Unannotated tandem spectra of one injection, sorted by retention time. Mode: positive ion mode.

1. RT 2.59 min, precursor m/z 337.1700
**over 30%** 164.0704, 182.0812
**10 to 30%** 183.0846
**up to 10%** 123.0416, 124.0758, 136.0758, 165.0741, 166.0864, 240.0828

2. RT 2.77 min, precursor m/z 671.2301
**over 30%** 205.0472
**10 to 30%** 151.0393, 181.0520, 671.2285
**up to 10%** 137.0615, 206.0508

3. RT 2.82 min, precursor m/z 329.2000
**over 30%** 99.0440, 107.0855, 123.0818, 125.0597, 125.0963, 149.0961, 167.1089, 181.0500, 183.1040, 293.1788

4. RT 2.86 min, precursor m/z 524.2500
**over 30%** 107.0491, 137.0599, 163.0752, 169.0495, 181.0495, 184.0731
**10 to 30%** 131.0493
**up to 10%** 149.0616, 207.1013, 327.1592

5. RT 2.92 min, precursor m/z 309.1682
**over 30%** 71.0494, 93.0699, 99.0441, 107.0855, 109.0648, 121.1012, 123.0804, 125.0598, 125.0963, 309.1719

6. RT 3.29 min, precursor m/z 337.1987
**over 30%** 337.1976
**up to 10%** 93.0699, 95.0492, 95.0854, 99.0441, 109.0649, 123.0805, 125.0962, 135.0808, 153.0910

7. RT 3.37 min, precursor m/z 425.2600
**over 30%** 99.0441, 425.2584
**10 to 30%** 59.0495, 107.0854, 109.0647, 111.0804, 123.0805, 125.0976, 153.0910, 351.2139

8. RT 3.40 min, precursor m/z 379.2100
**over 30%** 379.2097
**10 to 30%** 99.0440, 125.0963, 321.1673
**up to 10%** 93.0697, 95.0854, 109.1012, 123.0805, 135.0804, 263.1260

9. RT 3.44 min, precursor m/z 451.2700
**over 30%** 95.0855, 99.0452, 107.0870, 109.0662, 110.0727, 123.0439, 123.0824, 125.0979, 156.0790, 335.1899

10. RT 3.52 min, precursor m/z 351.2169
**over 30%** 351.2202
**10 to 30%** 93.0699, 99.0441, 107.0856, 123.0805, 125.0963, 149.0960, 183.1019, 209.1173, 293.1741

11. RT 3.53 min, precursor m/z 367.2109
**over 30%** 367.2153
**10 to 30%** 81.0700, 93.0698, 95.0854, 99.0440, 99.0804, 107.0855, 111.0805, 123.0417, 277.2153

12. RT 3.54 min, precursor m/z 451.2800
**over 30%** 451.2741
**10 to 30%** 99.0440, 107.0854, 109.0648, 125.0961, 225.1099, 251.1248, 335.1817, 393.2264
**up to 10%** 110.0713

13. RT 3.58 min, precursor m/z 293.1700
**over 30%** 71.0494, 81.0700, 95.0854, 99.0439, 107.0867, 109.0659, 121.1013, 123.0805, 125.0599, 209.1170

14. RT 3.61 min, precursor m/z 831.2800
**over 30%** 175.0366, 205.0472
**10 to 30%** 81.0335
**up to 10%** 79.0550, 83.0498, 95.0497, 167.0721, 206.0537, 207.0687, 415.1441

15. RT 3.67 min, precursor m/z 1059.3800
**over 30%** 175.0363, 205.0473
**10 to 30%** 81.0340, 167.0717, 181.0516, 207.0682, 218.0585, 232.0722, 415.1422, 429.1563

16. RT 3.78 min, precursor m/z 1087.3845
**over 30%** 205.0472
**10 to 30%** 81.0342, 175.0377, 679.2515
**up to 10%** 95.0498, 131.0866, 167.0720, 231.0652, 435.5027, 649.2361

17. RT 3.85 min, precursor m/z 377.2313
**over 30%** 81.0699, 93.0700, 99.0439, 99.0803, 107.0854, 125.0962, 127.1117, 149.0964, 155.1069, 209.1166

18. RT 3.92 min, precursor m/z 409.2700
**over 30%** 85.0648, 93.0698, 99.0440, 107.0856, 109.0648, 123.0804, 125.0963, 127.1118, 257.0438, 409.2654

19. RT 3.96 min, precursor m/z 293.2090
**over 30%** 93.0698, 95.0491, 95.0855, 99.0440, 107.0855, 123.0804, 125.0597, 127.1118, 163.1116, 209.1172

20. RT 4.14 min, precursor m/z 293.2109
**over 30%** 71.0857, 81.0699, 93.0699, 95.0855, 99.0804, 107.0856, 109.1012, 133.1011, 151.1119, 275.2041

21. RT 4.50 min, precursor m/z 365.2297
**over 30%** 57.0704, 85.0648, 93.0708, 95.0863, 99.0448, 107.0867, 109.1024, 123.0431, 123.0819, 137.0978

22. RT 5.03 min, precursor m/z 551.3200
**over 30%** 59.0495, 81.0699, 93.0700, 95.0855, 99.0449, 107.0855, 109.1013, 123.0808, 125.0961, 227.1272

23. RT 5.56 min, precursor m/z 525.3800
**over 30%** 81.0699, 89.0596, 95.0854, 99.0441, 107.0855, 109.1011, 183.1379, 209.1174, 279.2310, 341.3050

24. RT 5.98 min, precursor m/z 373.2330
**over 30%** 90.9766, 327.2265
**10 to 30%** 328.2362
**up to 10%** 158.9656, 170.9665, 260.9554, 324.8387, 328.2009, 341.8271

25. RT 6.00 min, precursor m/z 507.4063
**over 30%** 223.1303, 373.2316
**10 to 30%** 90.9766, 224.1372, 327.2261, 507.4124
**up to 10%** 325.2148, 473.5714

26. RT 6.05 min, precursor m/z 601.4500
**over 30%** 317.1714, 601.4440
**10 to 30%** 318.1746, 345.2023
**up to 10%** 111.0811, 177.0899, 317.1378, 319.1870, 333.1707, 346.2098

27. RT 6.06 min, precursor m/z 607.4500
**over 30%** 607.4575
**up to 10%** 90.9775, 153.9368, 225.2218

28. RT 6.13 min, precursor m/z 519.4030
**over 30%** 235.1302, 519.4031
**10 to 30%** 315.1956
**up to 10%** 80.9484, 90.9771, 158.9657, 236.1370, 238.8987, 343.2301

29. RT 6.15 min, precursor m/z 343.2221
**over 30%** 107.9680, 343.2213
**10 to 30%** 90.9773, 299.1995
**up to 10%** 89.0600, 341.7182

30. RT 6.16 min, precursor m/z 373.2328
**over 30%** 90.9766, 327.2264
**10 to 30%** 158.9656, 328.2303, 373.2380
**up to 10%** 327.1916

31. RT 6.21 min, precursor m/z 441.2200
**over 30%** 90.9766, 327.2266, 373.2324
**10 to 30%** 158.9660, 328.2349, 374.2425
**up to 10%** 59.0610, 64.9499, 271.1554, 328.2008

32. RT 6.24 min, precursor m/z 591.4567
**over 30%** 307.1870, 591.4614
**10 to 30%** 184.8906, 308.1943
**up to 10%** 90.9770, 252.8791, 287.3055, 319.9289, 334.6918, 393.4498

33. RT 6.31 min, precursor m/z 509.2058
**over 30%** 90.9766, 327.2268, 373.2325
**10 to 30%** 328.2343
**up to 10%** 73.0287, 158.9655, 321.9749, 322.9073, 374.2393, 469.3367

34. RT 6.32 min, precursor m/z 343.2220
**over 30%** 343.2219
**10 to 30%** 90.9775, 107.9679, 299.1991
**up to 10%** 77.9647, 89.0604, 163.0773, 254.9417, 290.9882, 333.9968

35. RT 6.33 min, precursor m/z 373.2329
**over 30%** 90.9766, 327.2263
**10 to 30%** 328.2299, 373.2345

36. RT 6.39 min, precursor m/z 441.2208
**over 30%** 90.9766, 327.2263, 373.2327
**10 to 30%** 158.9659, 328.2355, 374.2417
**up to 10%** 59.0611, 222.0437, 286.0350, 433.2241

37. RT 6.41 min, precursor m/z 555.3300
**over 30%** 497.2800, 498.2844
**10 to 30%** 90.9774, 217.0833
**up to 10%** 80.9484, 148.9834, 216.9246, 226.9545, 297.3583, 441.2188

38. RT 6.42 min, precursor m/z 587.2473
**over 30%** 519.2616, 520.2660
**10 to 30%** 315.1952
**up to 10%** 90.9776, 521.2762, 531.8829

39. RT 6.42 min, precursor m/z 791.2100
**over 30%** 519.2615, 520.2751
**10 to 30%** 645.6146
**up to 10%** 74.9284, 142.1223, 315.1955, 716.1039

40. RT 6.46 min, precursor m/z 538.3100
**over 30%** 497.2798, 498.2812
**10 to 30%** 441.2261
**up to 10%** 90.9776, 158.9660, 282.2841, 441.1714, 498.2161

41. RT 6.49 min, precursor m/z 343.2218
**over 30%** 343.2217
**10 to 30%** 90.9773, 107.9677, 299.1999
**up to 10%** 89.0604, 163.0767, 170.2154, 176.9219, 263.2273

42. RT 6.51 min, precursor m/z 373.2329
**over 30%** 90.9766, 327.2264
**10 to 30%** 328.2300, 373.2372
**up to 10%** 158.9653

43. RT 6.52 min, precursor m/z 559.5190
**over 30%** 519.2620, 559.5172
**10 to 30%** 90.9772, 520.2733
**up to 10%** 53.9226, 159.1793, 209.9220, 381.9636, 456.1201, 490.5007

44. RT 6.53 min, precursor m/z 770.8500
**over 30%** 90.9776, 158.9641, 226.9516
**10 to 30%** 294.9413
**up to 10%** 294.9093, 362.9326, 397.9389, 431.8201, 656.9462, 684.1403

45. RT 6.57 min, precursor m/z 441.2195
**over 30%** 90.9765, 327.2264, 373.2320
**10 to 30%** 59.0611, 328.2349, 374.2434
**up to 10%** 121.0656, 125.8547, 139.9345, 158.9650

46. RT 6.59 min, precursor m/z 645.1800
**over 30%** 90.9766, 327.2255, 373.2330
**10 to 30%** 374.2401
**up to 10%** 221.7828, 285.7693, 328.2307, 343.2258, 373.8495, 617.8104

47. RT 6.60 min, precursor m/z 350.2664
**over 30%** 304.2604, 350.2670
**10 to 30%** 90.9771, 305.2664, 311.1278, 311.2007
**up to 10%** 82.0537, 121.9300, 147.0050, 345.9500

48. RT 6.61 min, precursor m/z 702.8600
**over 30%** 90.9766, 158.9640, 226.9513
**10 to 30%** 294.9427
**up to 10%** 91.0581, 227.9576, 359.0338, 362.9292

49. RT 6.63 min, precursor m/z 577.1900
**over 30%** 90.9767, 327.2263, 373.2324
**10 to 30%** 328.2336, 374.2432
**up to 10%** 58.0450, 158.9658, 162.8304, 343.2272, 448.8459

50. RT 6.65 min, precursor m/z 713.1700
**over 30%** 90.9775, 327.2274, 373.2325
**10 to 30%** 374.2414
**up to 10%** 368.1777

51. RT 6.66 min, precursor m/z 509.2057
**over 30%** 90.9766, 327.2263, 373.2329
**10 to 30%** 328.2359, 374.2430
**up to 10%** 57.0706, 73.0289, 158.9655, 176.9340, 469.3870

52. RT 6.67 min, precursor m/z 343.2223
**over 30%** 343.2224
**10 to 30%** 90.9774, 299.1994
**up to 10%** 89.0609, 107.9676, 173.0963, 214.9161, 280.2007, 280.9003, 281.1597

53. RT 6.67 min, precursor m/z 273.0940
**over 30%** 273.0939
**up to 10%** 74.9081, 90.9770, 97.0655, 118.9724, 150.1024, 182.2035, 201.1656, 233.0793, 245.1249

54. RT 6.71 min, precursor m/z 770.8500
**over 30%** 90.9765, 158.9640, 226.9514
**10 to 30%** 294.9430, 362.9330
**up to 10%** 248.8429, 269.2200, 337.9391

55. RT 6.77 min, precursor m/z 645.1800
**over 30%** 90.9765, 327.2262, 373.2324
**10 to 30%** 164.9219, 374.2412
**up to 10%** 145.0208, 158.9666, 282.1086, 285.7593, 532.4594

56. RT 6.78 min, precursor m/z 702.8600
**over 30%** 90.9766, 158.9639, 226.9512
**10 to 30%** 294.9384
**up to 10%** 91.0579, 226.9310, 362.9327

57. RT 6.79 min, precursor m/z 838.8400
**over 30%** 90.9765, 158.9638, 226.9514
**10 to 30%** 362.9316
**up to 10%** 73.0287, 253.9241, 289.0271, 294.9420, 430.9190, 812.0620

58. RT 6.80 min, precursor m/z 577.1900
**over 30%** 90.9765, 327.2264, 373.2327
**10 to 30%** 164.9221, 374.2426
**up to 10%** 73.0290, 210.0476, 328.2325, 357.7612, 508.5792

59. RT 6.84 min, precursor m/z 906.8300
**over 30%** 90.9764, 158.9639, 226.9514
**10 to 30%** 362.9291, 430.9200
**up to 10%** 101.1408, 227.9554, 294.9432, 473.7914, 842.4113

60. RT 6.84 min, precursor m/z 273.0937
**over 30%** 273.0937
**up to 10%** 81.0710, 82.0606, 109.1332, 118.9724, 130.1271, 150.1044, 163.1143, 213.0670, 233.0792

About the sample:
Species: Homo sapiens
Instrument: Q Exactive
Preparation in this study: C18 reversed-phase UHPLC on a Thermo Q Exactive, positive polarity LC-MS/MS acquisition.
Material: feces
Method: C18 RP-UHPLC, positive mode, Q Exactive
Study: ONR HumanStudy
Repository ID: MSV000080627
